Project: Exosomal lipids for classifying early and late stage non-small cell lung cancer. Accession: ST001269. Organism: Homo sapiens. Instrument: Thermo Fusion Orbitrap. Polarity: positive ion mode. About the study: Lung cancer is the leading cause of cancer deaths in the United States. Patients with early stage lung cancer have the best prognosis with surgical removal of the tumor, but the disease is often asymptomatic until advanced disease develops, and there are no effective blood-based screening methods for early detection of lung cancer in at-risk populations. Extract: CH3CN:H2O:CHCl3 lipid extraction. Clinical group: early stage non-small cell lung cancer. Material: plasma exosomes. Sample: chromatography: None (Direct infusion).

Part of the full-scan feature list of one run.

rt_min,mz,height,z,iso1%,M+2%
2.59,468.211,8.3e4,-,-,-
2.59,326.254,7.7e4,-,-,-
2.59,379.249,7.2e4,-,-,-
2.59,339.339,5.6e4,-,-,-
2.68,697.611,8.4e4,-,-,-
2.68,709.136,8.2e4,-,-,-
2.77,617.316,6.7e4,-,-,-
2.77,808.585,6.6e4,-,-,-
2.86,492.884,1.2e5,-,-,-
2.86,573.161,1.1e5,-,-,-
2.86,617.381,1.0e5,-,-,-
2.86,424.897,8.1e4,-,-,-
2.95,476.907,1.8e5,-,-,-
3.04,760.585,2.4e5,-,-,-
3.04,301.211,1.8e5,-,-,-
3.04,558.421,1.3e5,-,-,-
3.04,687.548,1.3e5,-,-,-
3.04,788.609,1.2e5,-,-,-
3.13,469.361,1.5e5,-,-,-
3.13,506.814,1.2e5,-,-,-
3.13,744.583,9.2e4,-,-,-
3.13,550.629,8.1e4,-,-,-
3.13,616.463,7.9e4,-,-,-
3.22,529.462,3.9e5,-,-,-
3.22,173.449,2.0e5,-,-,-
3.22,992.746,1.6e5,-,-,-
3.22,751.562,1.6e5,-,-,-
3.22,578.514,1.3e5,-,-,-
3.22,462.358,1.2e5,-,-,-
3.31,680.480,6.3e6,1,44,9
3.31,663.454,2.6e6,1,45,-
3.31,736.543,4.9e5,1,47,-
3.31,549.918,3.8e5,-,-,-
3.31,623.453,2.4e5,-,-,-
3.31,298.178,2.0e5,-,-,-
3.31,330.300,1.4e5,-,-,-
3.31,489.314,9.2e4,-,-,-
3.31,438.321,8.4e4,-,-,-
3.31,371.316,7.8e4,-,-,-
3.40,338.342,1.7e7,-,-,-
3.40,286.274,7.9e5,-,-,-
3.40,340.348,4.5e5,-,-,-
3.40,411.431,4.3e5,1,28,-
3.40,483.377,3.3e5,-,-,-
3.40,189.097,1.8e5,-,-,-
3.40,562.343,1.8e5,-,-,-
3.40,512.237,1.1e5,-,-,-
3.40,369.199,1.1e5,-,-,-
3.40,252.159,7.3e4,-,-,-
3.49,195.102,5.9e6,1,11,-
3.49,288.290,5.5e6,1,18,-
3.49,244.263,2.5e6,1,14,-
3.49,316.321,1.8e6,1,18,-
3.49,376.298,1.6e6,1,20,7
3.49,270.279,1.3e6,-,-,-
3.49,272.295,8.9e5,1,16,-
3.49,701.410,7.8e5,1,42,-
3.49,676.681,7.1e5,-,-,-
3.49,571.429,6.5e5,-,-,-
3.49,560.328,6.2e5,1,35,-
3.49,316.212,6.0e5,-,-,-
3.49,615.455,5.6e5,2,65,-
3.49,228.269,4.1e5,-,-,-
3.49,424.282,4.0e5,1,22,-
3.49,270.315,4.0e5,-,-,-
3.49,593.944,4.0e5,-,-,-
3.49,792.605,3.5e5,1,59,-
3.49,694.496,3.1e5,1,53,-
3.49,415.254,3.0e5,-,-,-
3.49,568.387,2.7e5,-,-,-
3.49,659.983,2.6e5,2,42,-
3.49,608.366,2.6e5,-,-,-
3.49,474.291,2.5e5,-,-,-
3.49,386.238,2.3e5,-,-,-
3.49,948.719,2.2e5,-,-,-
3.49,692.406,2.2e5,-,-,-
3.49,612.882,1.8e5,-,-,-
3.49,608.473,1.7e5,-,-,-
3.49,696.607,1.7e5,-,-,-
3.49,186.222,1.7e5,-,-,-
3.49,337.235,1.5e5,-,-,-
3.49,217.084,1.4e5,-,-,-
3.49,329.243,1.4e5,-,-,-
3.49,459.280,1.3e5,-,-,-
3.49,256.300,1.1e5,-,-,-
3.49,459.416,1.1e5,-,-,-
3.49,374.363,1.1e5,-,-,-
3.49,342.212,1.0e5,-,-,-
3.49,670.510,9.6e4,-,-,-
3.49,534.312,9.2e4,-,-,-
3.49,392.293,9.0e4,-,-,-
3.49,622.365,8.6e4,-,-,-
3.49,367.196,7.7e4,-,-,-
3.58,388.254,6.2e6,1,15,-
3.58,432.280,5.6e6,1,18,2
3.58,344.228,5.0e6,1,14,-
3.58,202.078,4.4e6,-,-,-
3.58,476.307,3.9e6,1,21,-
3.58,300.202,3.2e6,-,-,-
3.58,219.174,2.8e6,1,13,-
3.58,520.333,2.4e6,1,19,-
3.58,327.201,1.6e6,1,17,-
3.58,564.359,1.3e6,1,22,-
3.58,239.149,1.1e6,-,-,-
3.58,371.228,1.1e6,1,15,-
3.58,283.175,8.6e5,-,-,-
3.58,516.302,8.0e5,1,24,-
3.58,472.275,7.0e5,1,19,-
3.58,256.175,6.9e5,-,-,-
3.58,764.574,6.5e5,1,50,-
3.58,608.385,6.4e5,1,26,-
3.58,604.354,5.4e5,1,30,-
3.58,203.086,5.0e5,-,-,-
3.58,428.249,4.4e5,-,-,-
3.58,648.380,4.1e5,-,-,-
3.58,369.384,4.0e5,1,24,-
3.58,304.285,3.7e5,-,-,-
3.58,750.559,3.4e5,-,-,-
3.58,692.480,3.2e5,1,46,-
3.58,652.412,3.2e5,-,-,-
3.58,430.265,3.0e5,-,-,-
3.58,548.504,2.9e5,1,32,-
3.58,590.401,2.7e5,2,53,-
3.58,778.590,2.3e5,-,-,-
3.58,384.223,2.2e5,-,-,-
3.58,272.944,2.1e5,-,-,-
3.58,518.317,2.0e5,-,-,-
3.58,271.274,2.0e5,-,-,-
3.58,332.316,1.9e5,-,-,-
3.58,652.500,1.8e5,-,-,-
3.58,272.258,1.8e5,-,-,-
3.58,314.181,1.8e5,-,-,-
3.58,217.159,1.5e5,-,-,-
3.58,530.465,1.5e5,-,-,-
3.58,402.233,1.5e5,-,-,-
3.58,358.368,1.4e5,-,-,-
3.58,446.260,1.4e5,-,-,-
3.58,302.269,1.3e5,-,-,-
3.58,340.932,1.3e5,-,-,-
3.58,167.070,1.3e5,-,-,-
3.58,506.317,1.3e5,-,-,-
3.58,704.932,1.2e5,-,-,-
3.58,418.265,1.2e5,-,-,-
3.58,626.484,1.2e5,-,-,-
3.58,696.438,1.2e5,-,-,-
3.58,462.291,1.2e5,-,-,-
3.58,578.338,1.2e5,-,-,-
3.58,736.433,1.1e5,-,-,-
3.58,280.235,1.1e5,-,-,-
3.58,251.200,1.1e5,-,-,-
3.58,473.399,1.0e5,-,-,-
3.58,582.458,1.0e5,-,-,-
3.58,299.306,9.1e4,-,-,-
3.86,215.073,2.0e3,-,-,-
3.86,205.097,1.2e3,-,-,-
3.86,202.074,8.6e2,-,-,-
3.86,218.073,5.4e2,-,-,-
3.96,219.080,6.4e2,-,-,-
4.05,202.078,6.0e5,-,-,-
4.05,214.065,1.2e3,-,-,-
4.05,190.073,6.6e2,-,-,-
4.15,205.101,1.3e3,-,-,-
4.15,205.092,1.0e3,-,-,-
4.15,202.047,5.5e2,-,-,-
4.15,216.076,3.3e2,-,-,-
4.25,201.070,2.4e3,-,-,-
4.25,202.080,1.8e3,-,-,-
4.54,298.178,1.6e5,-,-,-
4.54,328.205,1.1e5,-,-,-
4.54,547.403,9.1e4,-,-,-
4.54,878.814,7.9e4,-,-,-
4.54,675.420,6.7e4,-,-,-
4.62,424.282,2.9e5,1,32,-
4.62,573.355,9.8e4,-,-,-
4.62,476.907,9.3e4,-,-,-
4.62,401.262,7.6e4,-,-,-
4.62,467.301,7.2e4,-,-,-
4.62,682.498,7.0e4,-,-,-
4.71,704.932,9.0e4,-,-,-
4.71,612.882,9.0e4,-,-,-
4.71,445.288,8.4e4,-,-,-
4.71,386.238,8.1e4,-,-,-
4.71,430.265,7.7e4,-,-,-
4.71,471.379,7.0e4,-,-,-
4.71,414.321,5.9e4,-,-,-
4.80,338.342,1.7e7,-,-,-
4.80,376.298,9.8e5,1,26,7
4.80,685.415,4.4e5,1,42,-
4.80,696.607,1.4e5,1,57,-
4.80,687.548,1.2e5,1,52,-
4.80,558.421,1.2e5,-,-,-
4.80,475.016,1.0e5,-,-,-
4.80,328.357,8.3e4,-,-,-
4.80,469.863,7.8e4,-,-,-
4.80,775.462,7.6e4,-,-,-
4.80,656.440,7.5e4,-,-,-
4.80,634.929,7.1e4,-,-,-
4.80,696.438,6.6e4,-,-,-
4.80,758.222,6.5e4,-,-,-
4.80,367.376,6.3e4,-,-,-
4.80,689.994,6.0e4,-,-,-
4.80,993.749,5.6e4,-,-,-
4.89,701.410,4.0e5,1,42,-
4.89,760.585,2.2e5,-,-,-
4.89,668.655,7.9e4,-,-,-
4.89,489.314,7.7e4,-,-,-
4.89,462.357,7.3e4,-,-,-
4.89,520.492,6.3e4,-,-,-
4.89,703.575,6.2e4,-,-,-
4.89,319.300,6.1e4,-,-,-
4.98,443.638,6.9e4,-,-,-
4.98,492.781,6.5e4,-,-,-
5.07,383.400,7.5e4,-,-,-
5.07,520.815,7.4e4,-,-,-
5.07,199.169,7.4e4,-,-,-
5.07,388.342,6.8e4,-,-,-
5.16,537.169,7.1e4,-,-,-
5.25,544.894,1.1e5,-,-,-
5.25,429.089,8.9e4,-,-,-
5.25,808.585,7.5e4,-,-,-
5.25,423.275,7.3e4,-,-,-
5.34,252.159,8.7e4,-,-,-
5.34,210.185,8.2e4,-,-,-
5.34,295.263,7.3e4,-,-,-
5.43,462.357,8.3e4,-,-,-
5.43,498.802,7.1e4,-,-,-
5.43,521.802,6.6e4,-,-,-
5.43,231.159,5.5e4,-,-,-
5.52,338.342,1.6e7,-,-,-
5.52,660.485,9.3e4,-,-,-
5.52,700.557,8.6e4,-,-,-
5.52,698.416,8.2e4,-,-,-
5.52,920.688,8.2e4,-,-,-
5.52,271.319,7.8e4,-,-,-
5.52,489.692,7.5e4,-,-,-
5.52,369.428,7.3e4,-,-,-
5.52,403.293,7.1e4,-,-,-
5.52,683.491,6.9e4,-,-,-
5.52,417.369,6.8e4,-,-,-
5.61,793.609,1.1e5,-,-,-
5.61,600.290,7.0e4,-,-,-
5.61,703.575,6.9e4,-,-,-
5.61,748.036,6.6e4,-,-,-
5.61,687.443,6.2e4,-,-,-
5.61,851.789,6.1e4,-,-,-
5.61,204.089,6.0e4,-,-,-
5.61,371.327,5.7e4,-,-,-
5.79,904.832,9.7e4,1,68,-
5.79,462.357,8.9e4,-,-,-
5.79,496.340,7.6e4,-,-,-
5.79,738.550,7.2e4,-,-,-
5.79,1196.824,6.8e4,-,-,-
5.88,271.274,9.0e4,-,-,-
5.97,876.801,3.1e5,-,-,-
5.97,751.562,9.2e4,-,-,-
5.97,616.463,8.9e4,-,-,-
5.97,878.815,8.6e4,-,-,-
5.97,436.870,8.2e4,-,-,-
5.97,565.530,7.8e4,-,-,-
5.97,259.282,7.5e4,-,-,-
5.97,414.797,6.9e4,-,-,-
6.06,384.223,5.9e4,-,-,-
6.15,902.817,2.8e5,-,-,-
6.15,506.393,8.8e4,-,-,-
6.15,1017.968,8.1e4,-,-,-
6.15,964.714,7.9e4,-,-,-
6.15,993.749,7.3e4,-,-,-
6.15,696.438,7.1e4,-,-,-
6.24,229.272,8.2e4,-,-,-
6.24,567.892,7.5e4,-,-,-
6.24,424.897,6.6e4,-,-,-
6.33,667.981,1.3e5,-,-,-
6.33,711.505,8.3e4,-,-,-
6.33,652.500,7.0e4,-,-,-
6.33,455.384,6.8e4,-,-,-
6.33,473.399,6.6e4,-,-,-
6.33,328.249,6.5e4,-,-,-
6.33,777.123,6.1e4,-,-,-
6.42,472.989,8.5e4,-,-,-
6.42,299.314,7.6e4,-,-,-
6.42,397.230,5.9e4,-,-,-
6.51,560.872,7.9e4,-,-,-
6.60,506.814,8.6e4,-,-,-
6.60,878.812,7.3e4,-,-,-
6.69,338.342,1.6e7,-,-,-
6.69,617.381,1.1e5,-,-,-
6.69,996.989,8.6e4,-,-,-
6.69,386.238,8.0e4,-,-,-
6.69,747.534,8.0e4,-,-,-
6.69,454.274,7.8e4,-,-,-
6.69,669.180,7.6e4,-,-,-
6.69,371.316,7.2e4,-,-,-
6.69,468.211,6.8e4,-,-,-
6.69,677.320,6.2e4,-,-,-
6.78,326.254,7.4e4,-,-,-
6.78,204.089,7.0e4,-,-,-
6.78,403.293,7.0e4,-,-,-
6.78,640.624,6.8e4,-,-,-
6.78,417.369,6.7e4,-,-,-
6.78,469.863,6.7e4,-,-,-
6.78,403.233,6.2e4,-,-,-
6.87,904.832,1.0e5,-,-,-
6.87,391.230,7.3e4,-,-,-
6.96,372.105,8.8e4,-,-,-
7.05,521.802,8.4e4,-,-,-
7.05,505.174,8.1e4,-,-,-
7.05,537.169,7.2e4,-,-,-
7.05,332.316,7.0e4,-,-,-
7.14,338.342,1.7e7,-,-,-
7.14,760.585,2.6e5,-,-,-
7.14,520.421,7.7e4,-,-,-
7.14,692.406,7.2e4,-,-,-
7.23,876.801,3.1e5,-,-,-
7.23,793.609,1.3e5,-,-,-
7.23,415.254,1.0e5,-,-,-
7.23,634.928,8.9e4,-,-,-
7.23,691.622,7.8e4,-,-,-
7.23,444.368,7.4e4,-,-,-
7.23,1196.824,7.2e4,-,-,-
7.23,455.384,6.9e4,-,-,-
7.32,474.291,8.6e4,-,-,-
7.32,492.781,7.3e4,-,-,-
7.32,758.222,6.1e4,-,-,-
7.32,211.169,6.0e4,-,-,-
7.41,788.616,7.9e4,-,-,-
7.41,467.301,7.7e4,-,-,-
7.41,259.282,6.8e4,-,-,-
7.50,235.206,9.1e4,-,-,-
7.50,186.149,8.2e4,-,-,-
7.50,565.530,6.7e4,-,-,-
7.50,255.159,6.5e4,-,-,-
7.58,709.136,1.1e5,-,-,-
7.58,696.607,8.0e4,-,-,-
7.58,465.218,7.9e4,-,-,-
7.58,551.341,7.1e4,-,-,-
7.58,687.442,6.4e4,-,-,-
7.67,904.832,1.0e5,-,-,-
7.67,746.646,8.3e4,-,-,-
7.67,547.404,7.6e4,-,-,-
7.67,445.288,7.4e4,-,-,-
7.76,881.757,7.3e4,-,-,-
7.85,647.645,8.1e4,-,-,-
7.85,295.263,6.9e4,-,-,-
7.94,415.212,7.2e4,-,-,-
8.03,472.902,7.7e4,-,-,-
8.03,879.741,6.5e4,-,-,-
8.03,601.193,6.4e4,-,-,-
8.12,628.859,8.1e4,-,-,-
8.12,616.463,7.6e4,-,-,-
8.12,1214.651,7.2e4,-,-,-
8.12,252.159,7.0e4,-,-,-
8.12,567.892,6.7e4,-,-,-
8.12,403.233,6.0e4,-,-,-
8.21,758.222,7.1e4,-,-,-
8.21,371.327,7.0e4,-,-,-
8.39,558.421,1.3e5,-,-,-
8.39,199.169,6.7e4,-,-,-
8.48,298.178,6.3e4,-,-,-
8.48,711.505,5.8e4,-,-,-
8.57,920.688,8.7e4,-,-,-
8.57,436.870,8.1e4,-,-,-
8.57,581.340,7.6e4,-,-,-
8.57,878.816,7.3e4,-,-,-
8.57,703.575,7.0e4,-,-,-
8.66,904.832,1.1e5,-,-,-
8.66,760.577,8.8e4,-,-,-
8.66,656.440,8.6e4,-,-,-
8.66,873.773,8.1e4,-,-,-
8.66,304.261,6.3e4,-,-,-
8.75,528.406,1.0e5,-,-,-
8.75,369.199,6.6e4,-,-,-
8.84,898.610,7.9e4,-,-,-
8.84,775.462,7.7e4,-,-,-
8.84,849.774,6.1e4,-,-,-
8.93,458.313,9.5e4,-,-,-
8.93,502.316,8.5e4,-,-,-
9.11,338.342,1.7e7,-,-,-
9.11,776.599,9.7e4,-,-,-
9.11,444.368,7.9e4,-,-,-
9.11,259.282,7.8e4,-,-,-
9.11,454.274,7.5e4,-,-,-
9.11,283.282,7.0e4,-,-,-
9.11,520.492,6.8e4,-,-,-
9.20,676.864,6.8e4,-,-,-
9.29,769.547,9.3e4,-,-,-
9.29,747.534,9.2e4,-,-,-
9.29,724.665,8.2e4,-,-,-
9.29,691.622,7.4e4,-,-,-
9.29,506.393,7.2e4,-,-,-
9.29,729.592,6.8e4,-,-,-
9.29,423.358,6.7e4,-,-,-
9.29,284.295,6.2e4,-,-,-
9.38,338.342,1.8e7,-,-,-
9.38,675.420,7.9e4,-,-,-
9.38,200.237,7.1e4,-,-,-
9.38,204.089,6.6e4,-,-,-
9.38,505.174,6.0e4,-,-,-
9.56,521.802,8.7e4,-,-,-
9.83,567.892,6.3e4,-,-,-
10.10,704.441,7.4e4,-,-,-
